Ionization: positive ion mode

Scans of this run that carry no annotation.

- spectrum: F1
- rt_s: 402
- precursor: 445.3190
[91.0590, 722]
[93.0724, 946]
[107.0892, 512]
[119.0887, 999]
[131.0892, 608]
[133.1055, 807]
[143.0882, 707]
[145.1049, 960]
[157.1070, 650]
[169.1048, 481]
[179.0881, 595]
[195.1224, 500]
[197.1381, 548]
[223.1566, 746]
$$$$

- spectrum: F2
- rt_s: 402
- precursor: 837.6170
[81.0722, 78]
[84.0844, 55]
[95.0890, 114]
[97.1037, 70]
[109.1050, 96]
[123.1227, 70]
[239.2461, 43]
[301.1207, 46]
[314.2936, 41]
[537.5014, 999]
[538.5070, 311]
[539.5096, 51]
$$$$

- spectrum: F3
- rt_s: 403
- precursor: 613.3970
[84.0462, 135]
[84.0862, 395]
[86.0993, 297]
[102.0593, 538]
[111.0992, 138]
[129.1060, 111]
[155.0170, 105]
[186.1188, 163]
[199.1879, 111]
[240.2379, 156]
[245.1926, 121]
[258.2564, 165]
[313.2839, 999]
[314.2817, 164]
$$$$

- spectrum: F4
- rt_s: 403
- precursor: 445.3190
[91.0587, 599]
[93.0723, 650]
[95.0901, 456]
[105.0724, 999]
[107.0876, 634]
[117.0734, 502]
[119.0893, 511]
[131.0898, 866]
[145.1065, 927]
[157.1055, 592]
[181.1067, 486]
[195.1212, 400]
[197.1361, 479]
[209.1374, 500]
$$$$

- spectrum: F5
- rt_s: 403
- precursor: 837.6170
[95.0900, 101]
[537.5005, 999]
[538.5032, 210]
[539.5035, 49]
$$$$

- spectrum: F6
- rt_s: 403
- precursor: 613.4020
[84.0514, 129]
[84.0858, 606]
[86.1000, 286]
[95.0933, 96]
[102.0606, 318]
[103.0459, 68]
[109.1078, 109]
[129.1059, 106]
[186.1175, 90]
[199.1833, 67]
[240.2369, 100]
[266.0907, 97]
[313.2867, 999]
[314.2837, 171]
$$$$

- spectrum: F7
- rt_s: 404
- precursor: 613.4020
[84.0516, 131]
[84.0842, 528]
[86.1006, 314]
[95.0909, 73]
[97.1057, 65]
[102.0621, 177]
[111.1001, 65]
[129.1128, 289]
[132.1064, 85]
[137.1421, 88]
[239.2420, 82]
[313.2827, 999]
[314.2856, 146]
[350.0606, 112]
$$$$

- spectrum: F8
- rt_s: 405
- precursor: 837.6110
[95.0877, 117]
[109.1070, 63]
[239.2478, 80]
[301.1200, 61]
[537.4987, 999]
[538.5028, 370]
$$$$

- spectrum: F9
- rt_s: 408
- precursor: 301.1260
[68.0652, 86]
[79.0586, 71]
[84.0863, 999]
[93.0633, 119]
[96.0945, 59]
[98.9880, 226]
[102.0390, 100]
[106.0726, 59]
[146.0677, 124]
[159.0851, 78]
[161.0463, 88]
[179.0870, 62]
[208.8923, 64]
[256.2743, 81]
$$$$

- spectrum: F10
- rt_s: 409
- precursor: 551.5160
[81.0683, 529]
[95.0880, 904]
[109.0956, 999]
[109.1041, 515]
[109.1092, 428]
[139.0822, 398]
[182.1294, 315]
[186.0900, 398]
[199.1041, 446]
[207.1309, 309]
[223.1525, 363]
[287.1632, 375]
[303.1504, 315]
[479.3039, 363]
$$$$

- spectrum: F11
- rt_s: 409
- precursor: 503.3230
[86.0955, 64]
[147.0861, 73]
[203.1161, 76]
[275.1819, 66]
[344.3255, 127]
[347.1466, 60]
[371.1438, 66]
[408.7801, 56]
[425.8015, 86]
[441.3268, 74]
[459.3347, 999]
[460.3409, 191]
[467.0244, 50]
[503.3254, 331]
$$$$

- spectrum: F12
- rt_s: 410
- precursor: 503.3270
[147.0847, 52]
[177.0563, 100]
[194.9817, 64]
[198.1861, 49]
[267.2495, 43]
[328.2309, 43]
[349.1905, 40]
[368.1383, 54]
[389.2577, 64]
[414.0019, 119]
[445.3111, 95]
[459.3363, 999]
[460.3339, 130]
[503.3222, 74]
$$$$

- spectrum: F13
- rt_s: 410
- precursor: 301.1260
[84.0833, 999]
[85.0885, 123]
[111.0944, 43]
[167.9944, 106]
[190.0882, 71]
[203.1131, 40]
[209.8819, 123]
[217.1146, 60]
[222.0353, 49]
[271.1167, 40]
[284.1976, 86]
$$$$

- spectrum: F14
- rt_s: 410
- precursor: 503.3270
[86.1039, 42]
[93.0727, 54]
[111.0844, 49]
[147.0853, 44]
[148.0948, 57]
[404.9261, 42]
[441.3205, 140]
[459.3359, 999]
[460.3410, 297]
[461.3486, 68]
[486.3072, 85]
[503.3311, 220]
$$$$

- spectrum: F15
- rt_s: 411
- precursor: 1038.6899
[86.0998, 585]
[199.1877, 542]
[201.1306, 448]
[227.1825, 999]
[245.1940, 330]
[326.2486, 314]
[328.1957, 579]
[336.2234, 457]
[342.2086, 329]
[354.2375, 943]
[441.2824, 797]
[467.3195, 747]
[580.4073, 309]
[685.4665, 527]
$$$$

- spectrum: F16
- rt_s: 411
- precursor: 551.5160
[71.0878, 258]
[81.0736, 683]
[93.0756, 258]
[95.0898, 999]
[109.1048, 884]
[111.1165, 488]
[123.1231, 276]
[140.0785, 287]
[156.0784, 281]
[236.9993, 258]
[426.2323, 345]
[430.1428, 258]
[465.2653, 367]
[489.2997, 276]
$$$$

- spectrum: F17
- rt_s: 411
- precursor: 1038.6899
[86.1011, 307]
[199.1861, 482]
[201.1296, 404]
[227.1828, 784]
[245.1939, 344]
[326.2439, 286]
[328.1942, 463]
[336.2242, 471]
[342.2107, 350]
[354.2369, 999]
[441.2819, 695]
[449.3116, 291]
[467.3203, 539]
[685.4662, 428]
$$$$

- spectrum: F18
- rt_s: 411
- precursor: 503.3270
[459.3340, 999]
[460.3392, 259]
[461.3474, 81]
[485.3123, 70]
[503.3240, 95]
$$$$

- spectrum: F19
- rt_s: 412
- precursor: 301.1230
[84.0848, 999]
[85.0898, 109]
[91.0601, 62]
[94.0648, 68]
[98.9889, 141]
[106.0772, 58]
[143.0948, 45]
[187.1232, 74]
[200.8660, 112]
[207.1278, 41]
[218.9413, 51]
[231.8702, 45]
$$$$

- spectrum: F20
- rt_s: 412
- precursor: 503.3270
[163.1141, 40]
[240.2300, 43]
[389.2481, 94]
[459.3380, 999]
[459.3844, 67]
[460.3448, 240]
[461.3533, 77]
[503.3218, 171]
$$$$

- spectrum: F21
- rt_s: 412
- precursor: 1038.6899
[86.1004, 248]
[199.1866, 391]
[201.1293, 354]
[227.1818, 552]
[229.1242, 257]
[245.1934, 323]
[326.2456, 256]
[328.1960, 475]
[336.2261, 394]
[342.2110, 289]
[354.2360, 999]
[441.2822, 548]
[467.3225, 451]
[685.4633, 363]
$$$$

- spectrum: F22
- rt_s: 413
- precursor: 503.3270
[459.3346, 999]
[460.3403, 187]
[503.3204, 176]
$$$$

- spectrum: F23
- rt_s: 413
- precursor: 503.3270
[197.0977, 41]
[207.1178, 64]
[360.2418, 154]
[372.2829, 46]
[441.3487, 55]
[459.3328, 999]
[460.3371, 246]
[485.3228, 100]
[503.3244, 263]
$$$$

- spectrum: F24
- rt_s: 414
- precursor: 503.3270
[96.0857, 96]
[193.0969, 106]
[207.1995, 92]
[281.2119, 224]
[284.2010, 62]
[292.0950, 82]
[332.1978, 60]
[389.2530, 94]
[428.8126, 68]
[441.3213, 88]
[442.3192, 64]
[459.3370, 999]
[461.3585, 90]
[503.3324, 303]
$$$$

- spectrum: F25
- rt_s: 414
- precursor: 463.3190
[91.0584, 124]
[93.0733, 71]
[105.0742, 80]
[119.0883, 65]
[131.0878, 67]
[133.1079, 110]
[143.0885, 69]
[145.1069, 56]
[157.1067, 50]
[185.1394, 84]
[199.1007, 50]
[211.1571, 53]
[377.2094, 51]
[463.3148, 999]
$$$$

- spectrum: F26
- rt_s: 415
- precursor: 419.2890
[84.0841, 127]
[91.0586, 999]
[92.0619, 134]
[155.0768, 53]
[184.9537, 166]
[256.0268, 63]
[333.1805, 68]
[380.0609, 44]
[419.2870, 840]
$$$$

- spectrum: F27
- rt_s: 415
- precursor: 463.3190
[91.0596, 140]
[93.0723, 66]
[95.0907, 64]
[105.0749, 82]
[117.0754, 60]
[143.0892, 47]
[145.1062, 78]
[157.1052, 72]
[159.1228, 70]
[169.1060, 51]
[171.1233, 62]
[182.1156, 52]
[195.1226, 54]
[463.3160, 999]
$$$$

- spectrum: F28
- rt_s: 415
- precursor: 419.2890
[84.0854, 91]
[91.0579, 761]
[92.0602, 50]
[95.0883, 40]
[171.0685, 51]
[184.9549, 52]
[333.1737, 63]
[419.2880, 999]
$$$$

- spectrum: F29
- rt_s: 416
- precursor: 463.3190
[81.0722, 80]
[91.0581, 170]
[95.0910, 65]
[105.0738, 177]
[107.0921, 66]
[129.0736, 80]
[131.0904, 97]
[133.1082, 73]
[143.0952, 75]
[145.1077, 128]
[159.1190, 117]
[171.1216, 132]
[223.1496, 57]
[463.3135, 999]
$$$$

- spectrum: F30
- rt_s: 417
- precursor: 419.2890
[83.0107, 14]
[84.0851, 71]
[91.0574, 198]
[97.0616, 34]
[111.0414, 17]
[112.0559, 24]
[129.1078, 10]
[142.0659, 42]
[257.1616, 12]
[285.0992, 10]
[293.1414, 33]
[294.1549, 16]
[333.1738, 33]
[419.2885, 999]
$$$$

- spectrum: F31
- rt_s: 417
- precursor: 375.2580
[81.0712, 48]
[82.0695, 39]
[117.0751, 112]
[121.0389, 51]
[127.9987, 38]
[131.0930, 62]
[135.1163, 36]
[144.0966, 59]
[145.9226, 38]
[185.0993, 77]
[235.1568, 44]
[249.1158, 120]
[340.1580, 36]
[375.2593, 999]
$$$$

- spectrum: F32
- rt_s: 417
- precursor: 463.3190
[93.0753, 127]
[105.0759, 149]
[107.0889, 134]
[117.0749, 127]
[119.0888, 252]
[131.0889, 270]
[143.0917, 161]
[147.1210, 271]
[157.1037, 134]
[159.1218, 127]
[171.1212, 126]
[197.1372, 122]
[199.1635, 225]
[463.3187, 999]
$$$$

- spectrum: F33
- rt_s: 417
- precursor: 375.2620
[62.0914, 20]
[124.0302, 21]
[158.0342, 21]
[185.1003, 47]
[234.8291, 21]
[249.1099, 33]
[249.1339, 21]
[250.1103, 36]
[250.1268, 22]
[251.1220, 24]
[318.1916, 21]
[336.8665, 23]
[361.3286, 31]
[375.2585, 999]
$$$$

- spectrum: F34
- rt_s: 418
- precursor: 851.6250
[95.0910, 106]
[109.1048, 52]
[301.1237, 47]
[551.5162, 999]
[552.5220, 287]
$$$$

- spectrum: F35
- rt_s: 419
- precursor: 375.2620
[125.0087, 15]
[149.0262, 15]
[159.0460, 35]
[183.1235, 45]
[185.0939, 15]
[187.0770, 55]
[213.8880, 16]
[249.1154, 105]
[252.9567, 15]
[255.2406, 42]
[260.1634, 17]
[289.1511, 15]
[318.1932, 19]
[375.2604, 999]
$$$$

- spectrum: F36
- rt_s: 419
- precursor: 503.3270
[122.0718, 70]
[132.0613, 57]
[215.1417, 65]
[254.1267, 71]
[361.2757, 133]
[389.2565, 675]
[390.2538, 74]
[407.7842, 146]
[460.3465, 152]
[461.3537, 393]
[462.3682, 98]
[462.4814, 60]
[486.3152, 86]
[503.3249, 999]
$$$$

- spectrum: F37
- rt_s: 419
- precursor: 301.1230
[65.0403, 74]
[84.0850, 999]
[85.0848, 101]
[88.0810, 85]
[98.9900, 201]
[100.9833, 127]
[131.0777, 57]
[193.0996, 70]
[198.2327, 108]
[204.1287, 74]
[214.1628, 61]
[218.8859, 57]
[233.0926, 118]
[256.2622, 59]
$$$$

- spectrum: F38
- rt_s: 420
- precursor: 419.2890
[81.0740, 40]
[84.0847, 116]
[91.0589, 57]
[95.0875, 33]
[109.1007, 30]
[127.0379, 19]
[129.1071, 31]
[142.0649, 32]
[144.0682, 38]
[171.0641, 63]
[293.1314, 19]
[293.1458, 46]
[376.3340, 37]
[419.2862, 999]
$$$$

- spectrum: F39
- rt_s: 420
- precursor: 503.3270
[109.0924, 30]
[165.0582, 84]
[182.0030, 36]
[240.9675, 28]
[297.0554, 82]
[320.1473, 44]
[364.1172, 29]
[389.2591, 546]
[390.2601, 55]
[391.2591, 39]
[459.3399, 147]
[461.3483, 216]
[462.3585, 135]
[503.3260, 999]
$$$$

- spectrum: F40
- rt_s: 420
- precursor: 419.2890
[81.0743, 67]
[84.0844, 164]
[85.0875, 54]
[91.0566, 47]
[95.0896, 66]
[105.0781, 33]
[112.0556, 39]
[155.0750, 131]
[202.9762, 33]
[243.2397, 32]
[284.1000, 124]
[293.1412, 143]
[374.3154, 33]
[419.2865, 999]
$$$$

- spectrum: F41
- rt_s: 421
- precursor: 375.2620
[83.0148, 20]
[115.9864, 17]
[125.0044, 24]
[127.0372, 44]
[157.0681, 66]
[184.0766, 30]
[185.1034, 16]
[230.1739, 17]
[236.9776, 26]
[249.1164, 118]
[289.1452, 24]
[308.1511, 16]
[348.1637, 36]
[375.2596, 999]
$$$$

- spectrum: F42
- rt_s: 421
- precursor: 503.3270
[105.0726, 68]
[161.1263, 66]
[165.0582, 49]
[218.0394, 39]
[285.1724, 41]
[389.2549, 363]
[390.2465, 148]
[417.1432, 86]
[441.3343, 39]
[443.3282, 70]
[459.3328, 140]
[461.3335, 93]
[485.3184, 39]
[503.3272, 999]
$$$$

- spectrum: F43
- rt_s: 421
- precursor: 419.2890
[81.0739, 30]
[84.0851, 247]
[91.0544, 50]
[91.0623, 61]
[95.0920, 30]
[109.1073, 31]
[111.0952, 31]
[142.0643, 32]
[183.0163, 53]
[199.1074, 133]
[293.1440, 33]
[313.2928, 31]
[333.1793, 32]
[419.2856, 999]
$$$$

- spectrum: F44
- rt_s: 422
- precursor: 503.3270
[93.0771, 83]
[157.0790, 52]
[165.0578, 140]
[173.0097, 65]
[184.0187, 54]
[389.2526, 368]
[441.3170, 78]
[459.3308, 171]
[460.3654, 64]
[461.3571, 422]
[461.3809, 116]
[462.3484, 124]
[485.3138, 85]
[503.3197, 999]
$$$$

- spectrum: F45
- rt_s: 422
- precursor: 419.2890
[84.0865, 325]
[91.0570, 111]
[97.0755, 51]
[113.0092, 38]
[129.0806, 118]
[131.0926, 41]
[155.0109, 34]
[293.1376, 81]
[313.2699, 54]
[318.8579, 74]
[348.2039, 35]
[374.3053, 35]
[376.3284, 46]
[419.2927, 999]
$$$$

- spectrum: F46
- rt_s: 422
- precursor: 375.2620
[74.0671, 24]
[88.0271, 28]
[94.0602, 69]
[95.0561, 26]
[111.0505, 24]
[149.0245, 29]
[149.1412, 72]
[191.0861, 26]
[191.1665, 29]
[193.1136, 26]
[249.1178, 102]
[255.1237, 38]
[292.9747, 51]
[375.2617, 999]
$$$$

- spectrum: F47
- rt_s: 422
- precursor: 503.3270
[109.0671, 76]
[124.9448, 60]
[141.0734, 142]
[275.0699, 88]
[286.1695, 60]
[331.2283, 76]
[332.1506, 145]
[389.2597, 286]
[389.2784, 72]
[390.2471, 60]
[459.3369, 116]
[461.3621, 89]
[462.3419, 247]
[503.3226, 999]
$$$$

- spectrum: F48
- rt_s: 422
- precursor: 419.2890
[67.0584, 94]
[83.0149, 71]
[84.0854, 287]
[85.0898, 59]
[95.0877, 136]
[155.0719, 57]
[183.1170, 52]
[184.9527, 42]
[203.0696, 45]
[248.1624, 48]
[266.8337, 46]
[289.1951, 42]
[389.7700, 60]
[419.2911, 999]
$$$$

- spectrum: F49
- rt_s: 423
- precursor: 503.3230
[84.0831, 72]
[125.1379, 94]
[150.1025, 94]
[202.1370, 227]
[214.1346, 72]
[218.9274, 98]
[286.1595, 78]
[337.2219, 110]
[389.2621, 546]
[401.1988, 70]
[461.3514, 347]
[484.3215, 78]
[488.5079, 162]
[503.3234, 999]
$$$$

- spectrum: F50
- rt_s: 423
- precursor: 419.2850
[81.0768, 68]
[83.0180, 39]
[84.0847, 253]
[91.0594, 44]
[119.0937, 40]
[142.0504, 40]
[142.0690, 87]
[155.0776, 33]
[167.0888, 36]
[173.0879, 56]
[175.1215, 51]
[211.1670, 42]
[238.1732, 51]
[419.2798, 999]
$$$$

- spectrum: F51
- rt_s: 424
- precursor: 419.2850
[81.0669, 77]
[83.0138, 83]
[84.0862, 539]
[95.0873, 71]
[109.1036, 69]
[129.1110, 75]
[143.0861, 86]
[149.0242, 71]
[184.0157, 61]
[283.1031, 89]
[293.1461, 112]
[296.8608, 93]
[376.3294, 201]
[419.2888, 999]
$$$$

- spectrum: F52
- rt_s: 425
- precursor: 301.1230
[82.0692, 57]
[83.0507, 48]
[84.0848, 999]
[91.0553, 80]
[107.0562, 59]
[112.0808, 50]
[116.0788, 50]
[131.0935, 84]
[189.0817, 148]
[189.1133, 50]
[194.9198, 70]
[198.9305, 80]
[216.1086, 50]
[273.0573, 95]
$$$$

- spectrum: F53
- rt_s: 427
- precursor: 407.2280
[117.0773, 35]
[119.0898, 34]
[130.0913, 57]
[131.0828, 58]
[171.0824, 34]
[183.9368, 48]
[213.0908, 109]
[255.1033, 62]
[264.0768, 83]
[334.1859, 35]
[335.1785, 38]
[350.0703, 56]
[360.2346, 106]
[407.2301, 999]
$$$$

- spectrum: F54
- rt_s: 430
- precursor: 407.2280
[79.0626, 43]
[168.0688, 51]
[174.0191, 57]
[195.1218, 43]
[213.0987, 43]
[217.1205, 187]
[218.0817, 58]
[219.1362, 43]
[238.9898, 50]
[256.0901, 50]
[338.8471, 45]
[350.8264, 45]
[365.2118, 55]
[407.2285, 999]
$$$$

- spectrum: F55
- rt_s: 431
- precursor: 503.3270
[85.9726, 96]
[86.0988, 501]
[89.0483, 179]
[156.1053, 372]
[187.1060, 143]
[195.1438, 262]
[199.1879, 579]
[212.0619, 103]
[229.1356, 93]
[280.2679, 98]
[313.2477, 116]
[330.1317, 128]
[389.2526, 378]
[503.3279, 999]
$$$$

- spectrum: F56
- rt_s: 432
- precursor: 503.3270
[86.1015, 92]
[154.1701, 86]
[164.9957, 175]
[195.1469, 86]
[201.1314, 83]
[291.9471, 72]
[296.1959, 146]
[332.1424, 79]
[338.3027, 121]
[347.7728, 86]
[389.2581, 275]
[441.3174, 90]
[459.3248, 113]
[503.3231, 999]
$$$$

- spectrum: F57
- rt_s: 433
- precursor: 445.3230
[93.0743, 609]
[95.0896, 666]
[105.0732, 918]
[107.0906, 932]
[119.0880, 762]
[131.0919, 646]
[143.0901, 633]
[145.1020, 999]
[155.0914, 550]
[157.1051, 518]
[171.1219, 512]
[195.1245, 565]
[209.1402, 516]
[211.1539, 569]
$$$$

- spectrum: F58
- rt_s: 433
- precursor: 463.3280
[91.0577, 579]
[93.0717, 533]
[95.0883, 593]
[105.0733, 999]
[117.0738, 493]
[119.0897, 558]
[130.0802, 489]
[133.1055, 478]
[143.0914, 427]
[145.1071, 647]
[159.1199, 495]
[169.1075, 588]
[171.1221, 557]
[185.1413, 640]
$$$$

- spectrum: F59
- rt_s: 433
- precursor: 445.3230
[91.0573, 678]
[93.0726, 489]
[95.0892, 484]
[105.0743, 710]
[119.0908, 515]
[133.1053, 564]
[135.1206, 363]
[143.0895, 544]
[145.1075, 999]
[155.0909, 553]
[159.1234, 360]
[185.1377, 344]
[195.1214, 425]
[197.1323, 352]
$$$$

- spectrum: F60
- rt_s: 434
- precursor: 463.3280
[91.0583, 999]
[93.0747, 466]
[95.0890, 315]
[105.0731, 796]
[119.0912, 688]
[131.0905, 536]
[133.1058, 528]
[143.0904, 447]
[145.1065, 866]
[157.1066, 355]
[159.1209, 564]
[169.1072, 576]
[171.1226, 599]
[183.1219, 415]
$$$$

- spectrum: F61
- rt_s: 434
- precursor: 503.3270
[170.1628, 14]
[228.1610, 13]
[245.1570, 23]
[311.1985, 18]
[371.2479, 23]
[375.2687, 20]
[377.2451, 13]
[389.2506, 90]
[390.2635, 21]
[415.0913, 15]
[441.3211, 14]
[459.3330, 109]
[460.3416, 38]
[503.3235, 999]
$$$$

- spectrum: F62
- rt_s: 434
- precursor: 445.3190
[91.0580, 531]
[93.0738, 531]
[105.0742, 730]
[107.0900, 435]
[119.0914, 572]
[131.0894, 742]
[133.1048, 346]
[143.0911, 716]
[145.1066, 999]
[155.0877, 404]
[157.1062, 472]
[169.1070, 526]
[183.1227, 560]
[207.1204, 399]
$$$$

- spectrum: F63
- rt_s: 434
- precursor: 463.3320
[93.0756, 411]
[105.0750, 387]
[119.0891, 546]
[131.0909, 381]
[143.0895, 375]
[145.1049, 999]
[147.1204, 547]
[157.1035, 441]
[159.1230, 554]
[169.1080, 513]
[171.1241, 388]
[183.1258, 337]
[185.1416, 485]
[195.1237, 767]
$$$$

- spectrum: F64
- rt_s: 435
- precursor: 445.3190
[91.0586, 999]
[93.0734, 841]
[95.0911, 375]
[105.0735, 796]
[119.0881, 441]
[131.0930, 416]
[145.1069, 747]
[155.0893, 369]
[157.1040, 383]
[159.1232, 437]
[171.1214, 364]
[183.1238, 419]
[197.1364, 411]
[221.1404, 332]
$$$$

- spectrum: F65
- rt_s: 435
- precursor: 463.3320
[67.0570, 456]
[93.0741, 999]
[95.0894, 536]
[103.0538, 637]
[105.0738, 977]
[131.0914, 560]
[143.0884, 865]
[145.1070, 766]
[159.1205, 840]
[171.1210, 828]
[183.1266, 635]
[185.1401, 736]
[209.1399, 459]
[211.1528, 533]
$$$$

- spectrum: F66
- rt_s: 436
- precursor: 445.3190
[84.0840, 519]
[105.0724, 519]
[107.0887, 534]
[117.0763, 486]
[133.1055, 424]
[143.0931, 519]
[145.1076, 999]
[157.1094, 750]
[163.0770, 453]
[171.1227, 484]
[183.1202, 640]
[197.1364, 391]
[199.1513, 972]
[251.1871, 437]
$$$$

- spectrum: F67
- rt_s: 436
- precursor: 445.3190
[91.0580, 539]
[93.0742, 386]
[95.0879, 411]
[105.0741, 999]
[117.0738, 454]
[119.0891, 652]
[121.1047, 410]
[129.0736, 462]
[131.0893, 517]
[133.1045, 555]
[143.0893, 690]
[145.1059, 787]
[157.1046, 755]
[183.1223, 386]
$$$$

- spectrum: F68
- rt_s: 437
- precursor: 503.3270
[105.0687, 122]
[111.0843, 52]
[134.0401, 39]
[146.1099, 70]
[155.0948, 42]
[308.1902, 51]
[309.2934, 57]
[365.0444, 40]
[407.7856, 40]
[459.3267, 110]
[459.3676, 107]
[461.3681, 121]
[485.3066, 52]
[503.3232, 999]
$$$$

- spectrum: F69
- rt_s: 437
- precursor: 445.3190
[91.0577, 345]
[93.0759, 517]
[105.0740, 595]
[107.0882, 497]
[119.0896, 544]
[128.0663, 331]
[129.0773, 462]
[131.0915, 435]
[143.0907, 528]
[145.1038, 999]
[147.1227, 639]
[155.0899, 315]
[197.1382, 515]
[211.1505, 559]
$$$$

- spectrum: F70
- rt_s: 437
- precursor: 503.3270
[131.0890, 59]
[143.0953, 92]
[188.0731, 81]
[222.1880, 50]
[225.2062, 54]
[234.1337, 51]
[256.2269, 74]
[290.1339, 66]
[389.2546, 94]
[390.2550, 89]
[459.3387, 84]
[459.3605, 54]
[486.3167, 74]
[503.3225, 999]
$$$$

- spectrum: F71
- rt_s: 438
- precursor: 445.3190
[91.0583, 667]
[93.0724, 511]
[95.0882, 822]
[105.0743, 866]
[107.0904, 368]
[119.0905, 429]
[129.0731, 366]
[131.0931, 461]
[133.1069, 664]
[145.1061, 711]
[157.1047, 652]
[183.1217, 502]
[185.1374, 456]
[197.1373, 999]
$$$$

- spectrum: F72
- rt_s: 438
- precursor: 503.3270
[95.0832, 68]
[107.0903, 102]
[109.1091, 68]
[124.0174, 209]
[188.1168, 107]
[189.1525, 73]
[204.0373, 75]
[217.0983, 62]
[333.1653, 85]
[343.1339, 62]
[406.1519, 105]
[459.3366, 184]
[460.3479, 173]
[503.3255, 999]
$$$$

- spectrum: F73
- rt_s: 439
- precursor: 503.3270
[84.0472, 107]
[195.1957, 167]
[199.0681, 123]
[219.1201, 143]
[244.0521, 195]
[285.1905, 123]
[328.2032, 115]
[359.1635, 139]
[407.1611, 151]
[407.8096, 111]
[441.3236, 199]
[459.3341, 419]
[461.3467, 247]
[503.3299, 999]
$$$$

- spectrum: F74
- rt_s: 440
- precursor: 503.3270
[101.0399, 147]
[111.0890, 66]
[138.9903, 59]
[151.0173, 116]
[169.9718, 63]
[193.0247, 61]
[195.1333, 61]
[226.1512, 66]
[390.1093, 129]
[390.2628, 136]
[441.3162, 170]
[459.3358, 468]
[460.3311, 131]
[503.3278, 999]
$$$$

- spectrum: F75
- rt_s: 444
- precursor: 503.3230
[155.0910, 50]
[185.1704, 59]
[188.1194, 52]
[192.0987, 67]
[200.0720, 60]
[225.1352, 55]
[243.0569, 54]
[285.0023, 70]
[389.2507, 724]
[390.2512, 83]
[459.2883, 55]
[459.3329, 263]
[459.3542, 117]
[503.3239, 999]
$$$$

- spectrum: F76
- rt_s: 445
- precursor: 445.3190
[91.0582, 888]
[93.0725, 746]
[105.0737, 553]
[107.0880, 632]
[117.0755, 610]
[119.0898, 790]
[131.0897, 999]
[133.1051, 475]
[143.0902, 820]
[145.1073, 842]
[155.0912, 606]
[157.1075, 595]
[169.1074, 456]
[195.1220, 611]
$$$$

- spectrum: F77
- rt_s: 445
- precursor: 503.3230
[91.0592, 999]
[107.0488, 289]
[117.0352, 532]
[163.0125, 289]
[203.0501, 560]
[211.1148, 570]
[215.1511, 299]
[272.1483, 289]
[315.9724, 383]
[334.1599, 411]
[342.2547, 299]
[428.7815, 803]
[459.3286, 532]
[461.3472, 504]
$$$$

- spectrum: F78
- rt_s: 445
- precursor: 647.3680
[93.0750, 143]
[105.0735, 171]
[107.0887, 123]
[131.0914, 178]
[145.1053, 111]
[157.1065, 136]
[203.0590, 540]
[204.0599, 163]
[423.3170, 110]
[467.3019, 999]
[468.3070, 214]
[469.3177, 620]
[470.3120, 170]
[471.3297, 180]
$$$$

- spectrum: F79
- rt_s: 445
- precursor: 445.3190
[91.0589, 642]
[93.0731, 497]
[105.0735, 796]
[107.0890, 509]
[117.0748, 604]
[119.0899, 885]
[121.1050, 434]
[131.0887, 999]
[143.0918, 571]
[145.1046, 933]
[157.1061, 559]
[169.1065, 471]
[183.1264, 516]
[197.1384, 404]
$$$$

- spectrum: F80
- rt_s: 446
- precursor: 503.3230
[86.0997, 236]
[118.0718, 223]
[138.9934, 218]
[154.0601, 159]
[227.1409, 150]
[227.1812, 195]
[339.2496, 159]
[389.2583, 568]
[389.2813, 150]
[412.3003, 168]
[441.3173, 186]
[442.1789, 336]
[461.3419, 245]
[503.3264, 999]
$$$$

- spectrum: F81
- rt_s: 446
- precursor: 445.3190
[91.0590, 814]
[93.0745, 718]
[105.0739, 999]
[117.0739, 474]
[119.0890, 803]
[131.0921, 642]
[133.1065, 662]
[143.0918, 782]
[145.1066, 952]
[159.1228, 400]
[171.1225, 497]
[181.1082, 393]
[183.1215, 430]
[195.1243, 552]
$$$$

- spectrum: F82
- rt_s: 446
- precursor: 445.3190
[91.0582, 630]
[93.0752, 373]
[105.0746, 999]
[117.0755, 395]
[119.0898, 472]
[131.0902, 544]
[143.0887, 452]
[145.1065, 374]
[155.0922, 367]
[157.1082, 482]
[169.1075, 402]
[183.1243, 367]
[193.1062, 370]
[199.1535, 396]
$$$$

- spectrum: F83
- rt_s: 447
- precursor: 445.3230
[81.0742, 516]
[91.0596, 764]
[93.0754, 603]
[95.0901, 505]
[105.0755, 999]
[119.0904, 632]
[131.0909, 700]
[133.1065, 480]
[143.0917, 638]
[145.1061, 924]
[157.1047, 641]
[159.1196, 533]
[171.1250, 542]
[183.1238, 649]
$$$$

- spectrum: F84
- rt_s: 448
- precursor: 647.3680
[93.0739, 133]
[105.0785, 128]
[119.0902, 219]
[133.1017, 123]
[145.1073, 197]
[157.1062, 135]
[190.0747, 123]
[203.0570, 421]
[274.1360, 130]
[467.2969, 999]
[468.3052, 379]
[469.3179, 350]
[470.3293, 340]
[630.4362, 135]
$$$$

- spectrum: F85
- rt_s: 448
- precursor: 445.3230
[81.0724, 383]
[91.0574, 493]
[93.0727, 489]
[95.0909, 386]
[105.0723, 710]
[117.0775, 430]
[119.0911, 916]
[131.0893, 814]
[143.0903, 384]
[145.1052, 999]
[147.1190, 445]
[157.1027, 576]
[159.1197, 576]
[185.1367, 381]
$$$$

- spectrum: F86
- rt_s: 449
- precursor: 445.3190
[91.0577, 871]
[93.0724, 511]
[105.0743, 542]
[107.0899, 342]
[117.0768, 400]
[119.0893, 698]
[131.0873, 694]
[133.1084, 380]
[143.0910, 420]
[145.1067, 999]
[169.1068, 412]
[183.1238, 385]
[195.1222, 478]
[209.1384, 496]
$$$$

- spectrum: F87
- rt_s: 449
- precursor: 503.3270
[70.0779, 109]
[151.0443, 72]
[183.1403, 217]
[243.2350, 113]
[293.9872, 77]
[305.0910, 77]
[338.2465, 84]
[389.2567, 502]
[426.7852, 80]
[428.8116, 109]
[456.0074, 77]
[459.3427, 75]
[484.0344, 350]
[503.3304, 999]
$$$$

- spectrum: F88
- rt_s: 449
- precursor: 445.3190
[91.0600, 520]
[105.0741, 980]
[107.0901, 522]
[117.0764, 450]
[119.0897, 999]
[131.0901, 721]
[133.1074, 826]
[143.0912, 768]
[145.1072, 948]
[147.1230, 447]
[155.0894, 508]
[157.1052, 520]
[159.1203, 542]
[171.1233, 465]
$$$$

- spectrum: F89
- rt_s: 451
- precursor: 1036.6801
[86.1002, 374]
[199.1863, 147]
[201.1303, 97]
[227.1824, 166]
[229.1287, 89]
[328.1937, 171]
[352.2203, 681]
[353.2208, 100]
[437.3079, 132]
[441.2827, 240]
[465.3085, 999]
[466.3096, 216]
[578.3936, 197]
[579.3973, 96]
$$$$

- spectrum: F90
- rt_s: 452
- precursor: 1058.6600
[391.2747, 20]
[463.2632, 38]
[594.3598, 46]
[707.4475, 167]
[708.4548, 42]
[742.4900, 39]
[743.4901, 21]
[814.4705, 180]
[815.4734, 72]
[832.4850, 68]
[833.4935, 21]
[945.5696, 168]
[946.5762, 67]
[1058.6610, 999]
$$$$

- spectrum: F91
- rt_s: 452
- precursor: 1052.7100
[86.1003, 460]
[199.1858, 658]
[201.1294, 313]
[227.1836, 711]
[229.1279, 299]
[245.1895, 475]
[328.1963, 477]
[342.2092, 605]
[350.2389, 316]
[368.2525, 999]
[395.2727, 321]
[441.2807, 807]
[481.3372, 614]
[685.4663, 387]
$$$$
